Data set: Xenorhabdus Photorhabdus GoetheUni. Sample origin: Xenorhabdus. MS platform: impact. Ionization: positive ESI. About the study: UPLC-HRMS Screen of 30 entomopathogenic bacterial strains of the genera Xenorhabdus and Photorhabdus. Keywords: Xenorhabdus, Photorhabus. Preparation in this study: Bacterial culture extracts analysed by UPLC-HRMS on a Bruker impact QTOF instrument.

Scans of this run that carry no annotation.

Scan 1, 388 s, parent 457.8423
276.709 ... 1.000
357.252 ... 0.977
413.794 ... 0.780
326.243 ... 0.750
220.167 ... 0.471
202.191 ... 0.463
142.085 ... 0.412
357.753 ... 0.391
414.295 ... 0.352
439.328 ... 0.317

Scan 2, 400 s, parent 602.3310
229.154 ... 1.000
473.275 ... 0.291
217.133 ... 0.129
230.157 ... 0.119
245.128 ... 0.091
474.279 ... 0.078
130.064 ... 0.051
376.223 ... 0.051
218.137 ... 0.018
475.282 ... 0.016

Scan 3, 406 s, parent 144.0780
115.053 ... 1.000
144.080 ... 0.785
117.069 ... 0.560
117.056 ... 0.272
103.053 ... 0.182
129.058 ... 0.166
128.050 ... 0.160
116.060 ... 0.136
120.045 ... 0.111
128.938 ... 0.106

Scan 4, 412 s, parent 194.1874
135.042 ... 1.000
98.093 ... 0.377
96.078 ... 0.230
156.961 ... 0.219
136.958 ... 0.208
98.057 ... 0.204
118.941 ... 0.185
108.048 ... 0.181
98.955 ... 0.174
173.100 ... 0.174

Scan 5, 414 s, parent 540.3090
170.080 ... 1.000
473.276 ... 0.973
132.101 ... 0.732
116.070 ... 0.711
508.276 ... 0.675
409.209 ... 0.634
136.074 ... 0.522
188.092 ... 0.495
128.068 ... 0.425
342.181 ... 0.372

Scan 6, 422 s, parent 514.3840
326.244 ... 1.000
413.793 ... 0.666
333.251 ... 0.627
142.085 ... 0.414
202.191 ... 0.404
470.335 ... 0.382
414.295 ... 0.349
333.754 ... 0.344
276.710 ... 0.324
340.259 ... 0.318

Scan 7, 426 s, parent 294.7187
129.101 ... 1.000
130.085 ... 0.300
147.112 ... 0.170
130.105 ... 0.099
95.084 ... 0.083
275.204 ... 0.065
216.135 ... 0.061
135.115 ... 0.056
217.135 ... 0.056
107.083 ... 0.054

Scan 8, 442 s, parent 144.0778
115.052 ... 1.000
144.079 ... 0.633
117.056 ... 0.473
142.063 ... 0.146
128.049 ... 0.129
116.059 ... 0.103
127.052 ... 0.098
103.052 ... 0.082
129.057 ... 0.055
102.041 ... 0.044

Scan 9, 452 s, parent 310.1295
129.102 ... 1.000
208.204 ... 0.674
258.225 ... 0.551
128.105 ... 0.534
302.747 ... 0.466
110.058 ... 0.393
303.251 ... 0.388
128.049 ... 0.376
95.084 ... 0.365
257.198 ... 0.332

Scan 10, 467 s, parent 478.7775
310.237 ... 1.000
478.779 ... 0.757
244.165 ... 0.543
320.222 ... 0.467
292.228 ... 0.461
469.775 ... 0.437
274.218 ... 0.418
338.232 ... 0.415
129.100 ... 0.390
120.080 ... 0.356

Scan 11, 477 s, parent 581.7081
130.064 ... 1.000
133.085 ... 0.994
581.712 ... 0.954
124.079 ... 0.543
177.113 ... 0.403
102.066 ... 0.373
129.099 ... 0.314
173.117 ... 0.304
116.070 ... 0.301
151.085 ... 0.293

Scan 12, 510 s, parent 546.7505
159.093 ... 1.000
133.085 ... 0.902
136.075 ... 0.770
177.112 ... 0.626
124.080 ... 0.521
102.066 ... 0.333
131.087 ... 0.324
120.079 ... 0.273
153.100 ... 0.237
109.073 ... 0.232

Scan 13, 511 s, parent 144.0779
115.052 ... 1.000
117.056 ... 0.946
144.080 ... 0.839
103.052 ... 0.510
129.952 ... 0.463
112.087 ... 0.429
97.968 ... 0.369
129.057 ... 0.322
128.937 ... 0.315
127.055 ... 0.275

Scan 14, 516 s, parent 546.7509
133.084 ... 1.000
136.075 ... 0.667
159.091 ... 0.588
177.112 ... 0.370
131.087 ... 0.318
109.074 ... 0.308
102.065 ... 0.306
124.079 ... 0.244
146.093 ... 0.243
120.079 ... 0.216

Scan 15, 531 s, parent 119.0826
119.084 ... 1.000
103.052 ... 0.661
109.942 ... 0.344
111.966 ... 0.201
95.048 ... 0.190
105.045 ... 0.175
115.053 ... 0.159
117.070 ... 0.159
99.951 ... 0.138
104.049 ... 0.127

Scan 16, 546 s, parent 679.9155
133.085 ... 1.000
177.112 ... 0.646
109.074 ... 0.403
124.080 ... 0.367
131.087 ... 0.348
191.128 ... 0.280
148.059 ... 0.252
147.100 ... 0.247
102.066 ... 0.241
129.089 ... 0.238

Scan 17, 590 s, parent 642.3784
596.375 ... 1.000
574.392 ... 0.309
597.378 ... 0.290
575.397 ... 0.195
598.382 ... 0.050
576.398 ... 0.045
133.085 ... 0.020
326.242 ... 0.014
177.112 ... 0.013
568.381 ... 0.011

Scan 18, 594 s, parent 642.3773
596.376 ... 1.000
574.397 ... 0.355
597.380 ... 0.262
133.085 ... 0.236
177.113 ... 0.159
191.129 ... 0.158
103.073 ... 0.151
131.087 ... 0.149
153.101 ... 0.141
575.392 ... 0.133

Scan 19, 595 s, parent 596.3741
133.084 ... 1.000
357.144 ... 0.496
109.074 ... 0.457
131.103 ... 0.410
144.077 ... 0.367
124.078 ... 0.359
177.111 ... 0.324
226.957 ... 0.309
101.058 ... 0.289
202.119 ... 0.262

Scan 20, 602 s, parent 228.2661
224.237 ... 1.000
225.241 ... 0.265
96.079 ... 0.245
214.057 ... 0.165
228.269 ... 0.100
125.070 ... 0.073
130.064 ... 0.065
98.094 ... 0.062
95.085 ... 0.062
144.053 ... 0.059

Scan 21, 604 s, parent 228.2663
224.237 ... 1.000
225.240 ... 0.250
96.078 ... 0.140
228.269 ... 0.132
128.950 ... 0.111
164.145 ... 0.107
101.950 ... 0.105
181.075 ... 0.064
168.177 ... 0.058
182.190 ... 0.056

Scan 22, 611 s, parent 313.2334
313.234 ... 1.000
170.095 ... 0.063
171.101 ... 0.039
282.142 ... 0.029
105.067 ... 0.028
239.238 ... 0.026
107.963 ... 0.023
144.079 ... 0.020
149.059 ... 0.020
222.221 ... 0.020

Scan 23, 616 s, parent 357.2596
357.261 ... 1.000
210.222 ... 0.384
128.068 ... 0.330
144.079 ... 0.276
95.084 ... 0.220
211.226 ... 0.160
163.077 ... 0.155
96.079 ... 0.146
110.058 ... 0.146
111.114 ... 0.136

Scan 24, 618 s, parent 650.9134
239.139 ... 1.000
338.207 ... 0.978
168.102 ... 0.616
310.212 ... 0.421
650.915 ... 0.376
451.290 ... 0.322
140.106 ... 0.269
339.210 ... 0.162
588.410 ... 0.136
240.142 ... 0.114

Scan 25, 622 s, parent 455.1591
455.159 ... 1.000
119.084 ... 0.948
135.079 ... 0.210
120.088 ... 0.164
371.161 ... 0.144
313.277 ... 0.112
263.126 ... 0.100
144.081 ... 0.066
107.084 ... 0.064
223.225 ... 0.050

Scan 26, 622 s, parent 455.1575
455.159 ... 1.000
119.084 ... 0.770
135.079 ... 0.233
120.087 ... 0.190
371.161 ... 0.188
313.276 ... 0.143
220.205 ... 0.096
107.085 ... 0.092
222.221 ... 0.071
250.247 ... 0.063

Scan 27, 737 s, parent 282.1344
252.125 ... 1.000
222.115 ... 0.238
241.123 ... 0.188
243.121 ... 0.131
231.121 ... 0.109
229.123 ... 0.108
253.129 ... 0.090
259.134 ... 0.058
242.129 ... 0.051
223.119 ... 0.046

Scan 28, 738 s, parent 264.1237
96.081 ... 1.000
129.987 ... 0.982
110.096 ... 0.598
128.952 ... 0.464
156.886 ... 0.464
261.137 ... 0.429
118.069 ... 0.411
111.102 ... 0.384
176.905 ... 0.384
183.095 ... 0.384

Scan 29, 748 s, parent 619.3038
619.306 ... 1.000
119.084 ... 0.129
120.087 ... 0.085
553.254 ... 0.058
601.294 ... 0.046
602.292 ... 0.042
111.041 ... 0.015
145.100 ... 0.015
129.987 ... 0.014
238.250 ... 0.014

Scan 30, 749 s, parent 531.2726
119.084 ... 1.000
133.064 ... 0.131
120.088 ... 0.104
141.113 ... 0.097
263.127 ... 0.066
135.080 ... 0.040
111.043 ... 0.027
107.084 ... 0.019
531.273 ... 0.017
129.054 ... 0.015

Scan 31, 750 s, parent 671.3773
141.112 ... 1.000
112.086 ... 0.201
119.084 ... 0.165
531.273 ... 0.139
142.115 ... 0.062
323.185 ... 0.060
532.277 ... 0.056
267.121 ... 0.045
263.126 ... 0.033
98.070 ... 0.031

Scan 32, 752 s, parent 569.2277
226.952 ... 1.000
569.232 ... 0.563
133.085 ... 0.445
158.963 ... 0.336
301.211 ... 0.336
477.174 ... 0.307
372.230 ... 0.293
371.229 ... 0.256
269.250 ... 0.236
565.302 ... 0.213

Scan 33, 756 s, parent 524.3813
359.244 ... 1.000
313.273 ... 0.435
239.237 ... 0.392
359.744 ... 0.381
360.242 ... 0.345
360.745 ... 0.321
405.215 ... 0.211
479.250 ... 0.200
522.595 ... 0.144
481.247 ... 0.136

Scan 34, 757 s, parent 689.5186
354.269 ... 1.000
353.266 ... 0.604
355.272 ... 0.551
359.244 ... 0.260
360.243 ... 0.128
359.746 ... 0.110
356.276 ... 0.093
313.273 ... 0.092
239.238 ... 0.070
524.383 ... 0.069

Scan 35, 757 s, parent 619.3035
619.305 ... 1.000
119.084 ... 0.152
133.083 ... 0.062
353.266 ... 0.054
617.291 ... 0.052
205.106 ... 0.049
617.419 ... 0.042
617.476 ... 0.039
601.294 ... 0.038
410.282 ... 0.036

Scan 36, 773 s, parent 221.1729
96.079 ... 1.000
96.936 ... 0.695
137.963 ... 0.685
141.933 ... 0.365
147.117 ... 0.365
210.219 ... 0.345
132.962 ... 0.305
112.932 ... 0.289
196.206 ... 0.274
114.948 ... 0.254

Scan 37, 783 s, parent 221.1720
96.936 ... 1.000
114.946 ... 1.000
97.943 ... 0.655
137.962 ... 0.636
96.081 ... 0.442
124.943 ... 0.442
155.973 ... 0.384
141.933 ... 0.335
121.061 ... 0.267
105.069 ... 0.252

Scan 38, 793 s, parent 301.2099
144.080 ... 1.000
299.351 ... 0.583
298.348 ... 0.438
210.224 ... 0.395
96.079 ... 0.309
184.888 ... 0.305
95.082 ... 0.301
120.080 ... 0.288
258.243 ... 0.279
301.209 ... 0.271

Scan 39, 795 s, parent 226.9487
224.237 ... 1.000
225.242 ... 0.256
96.936 ... 0.252
96.078 ... 0.225
137.963 ... 0.203
124.942 ... 0.137
99.067 ... 0.111
182.189 ... 0.104
126.966 ... 0.102
127.975 ... 0.095

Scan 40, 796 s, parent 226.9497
224.237 ... 1.000
114.946 ... 0.212
225.242 ... 0.209
96.935 ... 0.154
137.963 ... 0.145
96.079 ... 0.144
98.094 ... 0.083
155.974 ... 0.065
105.045 ... 0.059
97.092 ... 0.053

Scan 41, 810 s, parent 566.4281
226.950 ... 1.000
388.274 ... 0.293
387.275 ... 0.279
387.776 ... 0.256
362.925 ... 0.160
158.963 ... 0.144
430.918 ... 0.128
294.937 ... 0.108
388.780 ... 0.098
507.284 ... 0.070

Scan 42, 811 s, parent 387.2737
385.291 ... 1.000
254.147 ... 0.471
184.888 ... 0.467
210.225 ... 0.333
249.916 ... 0.311
383.301 ... 0.298
95.084 ... 0.293
105.066 ... 0.289
252.875 ... 0.253
235.026 ... 0.244

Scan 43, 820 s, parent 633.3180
633.322 ... 1.000
119.084 ... 0.322
120.088 ... 0.112
133.064 ... 0.019
601.294 ... 0.017
580.316 ... 0.016
612.341 ... 0.014
602.298 ... 0.012
157.067 ... 0.012
613.341 ... 0.011

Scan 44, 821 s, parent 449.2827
381.297 ... 1.000
236.237 ... 0.292
382.301 ... 0.237
222.222 ... 0.221
208.206 ... 0.186
209.208 ... 0.105
250.254 ... 0.058
96.079 ... 0.056
329.246 ... 0.051
223.224 ... 0.048

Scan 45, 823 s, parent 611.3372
406.322 ... 1.000
119.085 ... 0.727
609.343 ... 0.278
329.233 ... 0.262
407.325 ... 0.198
183.174 ... 0.166
185.109 ... 0.132
147.110 ... 0.111
471.182 ... 0.103
144.080 ... 0.101

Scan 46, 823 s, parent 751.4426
141.112 ... 1.000
119.084 ... 0.196
226.952 ... 0.186
652.370 ... 0.183
709.380 ... 0.172
112.085 ... 0.163
158.963 ... 0.135
142.114 ... 0.105
544.207 ... 0.075
611.341 ... 0.064

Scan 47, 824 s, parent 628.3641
119.084 ... 1.000
625.307 ... 0.207
226.951 ... 0.186
420.338 ... 0.166
432.335 ... 0.164
625.520 ... 0.146
129.987 ... 0.120
158.963 ... 0.117
433.342 ... 0.091
120.090 ... 0.088

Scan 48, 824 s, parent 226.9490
224.238 ... 1.000
225.239 ... 0.269
96.937 ... 0.118
97.936 ... 0.110
126.967 ... 0.110
141.935 ... 0.079
137.964 ... 0.068
99.966 ... 0.055
109.097 ... 0.053
153.150 ... 0.050

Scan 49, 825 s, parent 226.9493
224.237 ... 1.000
96.936 ... 0.329
225.239 ... 0.198
96.079 ... 0.177
114.946 ... 0.166
137.962 ... 0.161
115.946 ... 0.092
141.934 ... 0.087
99.064 ... 0.061
114.091 ... 0.059

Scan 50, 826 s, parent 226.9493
224.237 ... 1.000
225.240 ... 0.240
96.935 ... 0.223
96.080 ... 0.209
137.963 ... 0.145
126.964 ... 0.093
110.094 ... 0.076
159.944 ... 0.065
98.057 ... 0.061
98.094 ... 0.056

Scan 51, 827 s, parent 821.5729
141.112 ... 1.000
119.084 ... 0.529
112.086 ... 0.319
722.499 ... 0.161
681.473 ... 0.120
226.952 ... 0.083
723.503 ... 0.073
682.478 ... 0.069
142.116 ... 0.068
98.070 ... 0.063

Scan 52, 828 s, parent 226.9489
224.237 ... 1.000
96.937 ... 0.330
96.078 ... 0.296
225.241 ... 0.172
114.946 ... 0.167
109.966 ... 0.124
113.939 ... 0.113
97.944 ... 0.106
98.094 ... 0.106
137.965 ... 0.100

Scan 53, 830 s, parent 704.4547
704.457 ... 1.000
119.084 ... 0.377
226.951 ... 0.265
120.087 ... 0.163
158.964 ... 0.050
362.927 ... 0.040
683.487 ... 0.035
294.939 ... 0.022
129.055 ... 0.021
569.379 ... 0.018

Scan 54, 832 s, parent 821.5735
141.112 ... 1.000
119.084 ... 0.599
112.085 ... 0.340
681.470 ... 0.159
722.498 ... 0.150
682.476 ... 0.081
723.501 ... 0.072
142.115 ... 0.067
98.069 ... 0.051
679.456 ... 0.049

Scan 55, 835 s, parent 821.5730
141.112 ... 1.000
119.084 ... 0.542
112.085 ... 0.317
722.499 ... 0.143
681.472 ... 0.141
723.501 ... 0.084
682.475 ... 0.070
142.115 ... 0.059
98.069 ... 0.054
120.087 ... 0.053

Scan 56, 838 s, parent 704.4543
704.458 ... 1.000
119.084 ... 0.364
120.088 ... 0.157
226.952 ... 0.085
683.478 ... 0.037
158.964 ... 0.026
121.091 ... 0.023
362.926 ... 0.017
129.054 ... 0.011

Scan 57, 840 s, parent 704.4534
704.457 ... 1.000
119.084 ... 0.343
120.088 ... 0.146
226.952 ... 0.075
683.478 ... 0.035
362.925 ... 0.028
135.078 ... 0.027
158.964 ... 0.026
430.914 ... 0.019
419.184 ... 0.018

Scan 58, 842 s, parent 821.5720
141.112 ... 1.000
119.084 ... 0.439
112.085 ... 0.301
722.499 ... 0.158
681.472 ... 0.150
723.501 ... 0.074
682.476 ... 0.061
142.115 ... 0.060
98.069 ... 0.045
120.087 ... 0.044

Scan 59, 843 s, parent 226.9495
224.236 ... 1.000
96.936 ... 0.237
96.080 ... 0.155
225.240 ... 0.136
137.962 ... 0.108
97.944 ... 0.063
117.979 ... 0.053
126.964 ... 0.047
117.066 ... 0.040
158.963 ... 0.040

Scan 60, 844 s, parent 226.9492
224.237 ... 1.000
96.936 ... 0.241
114.947 ... 0.111
225.238 ... 0.092
138.962 ... 0.082
97.942 ... 0.076
137.964 ... 0.061
124.112 ... 0.054
169.939 ... 0.051
126.966 ... 0.050

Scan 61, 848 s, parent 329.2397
329.241 ... 1.000
144.079 ... 0.541
285.276 ... 0.525
95.085 ... 0.485
109.098 ... 0.444
303.290 ... 0.359
326.380 ... 0.348
326.275 ... 0.333
326.343 ... 0.313
123.120 ... 0.303

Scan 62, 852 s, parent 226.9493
224.237 ... 1.000
225.240 ... 0.218
96.079 ... 0.096
126.967 ... 0.096
96.936 ... 0.081
222.219 ... 0.055
114.944 ... 0.052
97.084 ... 0.043
98.059 ... 0.042
125.071 ... 0.040

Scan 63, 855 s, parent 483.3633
250.252 ... 1.000
222.221 ... 0.600
483.363 ... 0.319
276.268 ... 0.250
278.284 ... 0.250
133.084 ... 0.114
251.256 ... 0.111
283.175 ... 0.085
220.206 ... 0.071
158.963 ... 0.062

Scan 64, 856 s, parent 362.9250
158.965 ... 1.000
226.951 ... 0.347
184.888 ... 0.256
361.147 ... 0.172
360.321 ... 0.102
162.055 ... 0.050
96.079 ... 0.047
151.095 ... 0.041
211.197 ... 0.036
95.084 ... 0.035

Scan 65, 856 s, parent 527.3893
133.084 ... 1.000
141.111 ... 0.855
226.952 ... 0.802
327.201 ... 0.635
184.890 ... 0.611
527.388 ... 0.594
525.377 ... 0.507
158.966 ... 0.430
320.863 ... 0.336
252.174 ... 0.287

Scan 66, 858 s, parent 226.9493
224.237 ... 1.000
225.242 ... 0.432
96.079 ... 0.250
96.936 ... 0.194
126.967 ... 0.083
137.963 ... 0.079
141.931 ... 0.070
158.965 ... 0.067
128.961 ... 0.064
100.956 ... 0.056

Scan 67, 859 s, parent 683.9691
429.088 ... 1.000
355.070 ... 0.824
341.018 ... 0.734
221.084 ... 0.643
119.083 ... 0.464
359.028 ... 0.460
430.088 ... 0.303
207.032 ... 0.295
226.951 ... 0.272
225.044 ... 0.264

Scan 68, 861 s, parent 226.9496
224.237 ... 1.000
96.079 ... 0.186
225.241 ... 0.148
137.964 ... 0.062
96.936 ... 0.061
124.942 ... 0.056
98.093 ... 0.050
182.190 ... 0.047
127.973 ... 0.038
155.972 ... 0.038

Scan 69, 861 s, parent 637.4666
226.951 ... 1.000
362.927 ... 0.329
430.915 ... 0.302
133.085 ... 0.246
637.467 ... 0.150
177.113 ... 0.145
158.964 ... 0.138
294.938 ... 0.097
628.954 ... 0.086
221.139 ... 0.074

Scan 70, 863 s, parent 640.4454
119.084 ... 1.000
283.263 ... 0.794
226.951 ... 0.696
404.304 ... 0.531
211.206 ... 0.363
158.964 ... 0.321
129.053 ... 0.240
311.297 ... 0.240
129.986 ... 0.237
434.350 ... 0.235

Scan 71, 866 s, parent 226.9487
224.236 ... 1.000
225.241 ... 0.182
96.079 ... 0.179
96.935 ... 0.111
137.962 ... 0.084
114.948 ... 0.072
208.205 ... 0.055
108.076 ... 0.054
110.093 ... 0.046
161.134 ... 0.042

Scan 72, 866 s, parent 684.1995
429.088 ... 1.000
355.070 ... 0.879
341.017 ... 0.798
221.085 ... 0.607
359.028 ... 0.411
430.089 ... 0.394
147.064 ... 0.312
431.087 ... 0.311
207.033 ... 0.263
356.070 ... 0.242

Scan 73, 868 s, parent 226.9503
224.237 ... 1.000
225.241 ... 0.229
116.971 ... 0.071
96.082 ... 0.066
110.094 ... 0.064
96.936 ... 0.061
98.094 ... 0.061
99.067 ... 0.061
127.972 ... 0.047
129.968 ... 0.047

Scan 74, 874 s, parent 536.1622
281.051 ... 1.000
299.061 ... 0.559
147.065 ... 0.375
149.044 ... 0.364
415.036 ... 0.268
282.051 ... 0.228
300.062 ... 0.159
283.048 ... 0.158
221.084 ... 0.155
326.967 ... 0.123

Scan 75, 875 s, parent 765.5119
141.112 ... 1.000
119.084 ... 0.404
112.086 ... 0.284
666.436 ... 0.155
625.409 ... 0.127
226.951 ... 0.109
142.115 ... 0.070
667.440 ... 0.058
626.415 ... 0.052
98.069 ... 0.047

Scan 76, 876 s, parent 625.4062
119.084 ... 1.000
495.268 ... 0.185
607.391 ... 0.163
551.330 ... 0.155
226.952 ... 0.130
439.203 ... 0.106
120.088 ... 0.082
216.923 ... 0.071
496.266 ... 0.070
158.963 ... 0.068

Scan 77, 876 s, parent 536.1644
281.051 ... 1.000
299.062 ... 0.476
147.065 ... 0.450
149.044 ... 0.292
415.036 ... 0.282
326.967 ... 0.230
282.051 ... 0.223
283.049 ... 0.173
129.986 ... 0.163
300.062 ... 0.159

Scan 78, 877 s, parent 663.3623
663.367 ... 1.000
591.494 ... 0.529
226.952 ... 0.410
592.499 ... 0.344
551.331 ... 0.152
593.503 ... 0.150
311.296 ... 0.144
283.260 ... 0.136
362.929 ... 0.129
320.864 ... 0.127

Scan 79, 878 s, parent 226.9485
224.237 ... 1.000
96.078 ... 0.206
225.238 ... 0.192
97.090 ... 0.055
96.936 ... 0.051
99.066 ... 0.048
95.085 ... 0.043
208.207 ... 0.041
116.969 ... 0.036
111.090 ... 0.031

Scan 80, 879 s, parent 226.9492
224.237 ... 1.000
225.240 ... 0.185
96.080 ... 0.063
98.059 ... 0.060
114.091 ... 0.046
98.096 ... 0.041
130.063 ... 0.040
100.073 ... 0.038
125.058 ... 0.033
118.066 ... 0.033

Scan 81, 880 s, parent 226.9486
224.237 ... 1.000
225.240 ... 0.184
96.079 ... 0.136
126.967 ... 0.076
110.095 ... 0.065
105.068 ... 0.045
207.036 ... 0.039
114.090 ... 0.038
191.000 ... 0.036
181.080 ... 0.035

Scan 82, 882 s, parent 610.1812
355.070 ... 1.000
221.084 ... 0.366
356.071 ... 0.319
281.051 ... 0.234
266.999 ... 0.226
357.068 ... 0.198
299.061 ... 0.177
147.065 ... 0.170
239.094 ... 0.166
149.044 ... 0.108

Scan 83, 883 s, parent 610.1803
355.069 ... 1.000
221.084 ... 0.360
281.051 ... 0.324
356.071 ... 0.291
357.068 ... 0.232
266.999 ... 0.210
147.065 ... 0.197
299.061 ... 0.179
149.043 ... 0.160
239.095 ... 0.155

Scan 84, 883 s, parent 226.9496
224.238 ... 1.000
225.240 ... 0.223
96.079 ... 0.142
224.267 ... 0.048
96.936 ... 0.044
182.188 ... 0.041
222.221 ... 0.041
98.057 ... 0.035
111.114 ... 0.034
119.072 ... 0.030

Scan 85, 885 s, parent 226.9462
224.237 ... 1.000
225.240 ... 0.248
158.965 ... 0.101
98.094 ... 0.094
96.078 ... 0.077
110.095 ... 0.067
97.086 ... 0.064
97.102 ... 0.042
208.208 ... 0.041
181.101 ... 0.038

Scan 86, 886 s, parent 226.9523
224.237 ... 1.000
225.241 ... 0.197
96.079 ... 0.178
158.962 ... 0.053
130.063 ... 0.048
178.141 ... 0.040
97.086 ... 0.031
101.026 ... 0.031
119.049 ... 0.031
125.968 ... 0.031

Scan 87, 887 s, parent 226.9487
224.237 ... 1.000
225.240 ... 0.122
96.081 ... 0.074
97.086 ... 0.065
114.089 ... 0.060
117.056 ... 0.047
126.967 ... 0.041
130.064 ... 0.038
224.269 ... 0.037
142.982 ... 0.030

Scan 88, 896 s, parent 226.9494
224.237 ... 1.000
225.239 ... 0.301
96.078 ... 0.107
208.206 ... 0.052
95.084 ... 0.049
111.098 ... 0.049
110.096 ... 0.040
115.085 ... 0.037
117.072 ... 0.035
114.092 ... 0.032

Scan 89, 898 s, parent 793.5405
141.112 ... 1.000
119.084 ... 0.316
112.085 ... 0.285
694.466 ... 0.203
695.470 ... 0.088
133.064 ... 0.086
517.351 ... 0.074
651.426 ... 0.070
239.237 ... 0.063
98.070 ... 0.061

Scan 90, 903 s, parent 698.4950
226.951 ... 1.000
119.084 ... 0.273
362.927 ... 0.247
158.964 ... 0.214
430.911 ... 0.177
385.295 ... 0.109
239.236 ... 0.084
135.079 ... 0.068
227.199 ... 0.061
519.369 ... 0.058

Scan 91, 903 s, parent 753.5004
226.952 ... 1.000
101.069 ... 0.868
709.378 ... 0.521
158.965 ... 0.382
711.384 ... 0.278
265.963 ... 0.264
710.380 ... 0.247
205.106 ... 0.177
362.930 ... 0.158
712.381 ... 0.152
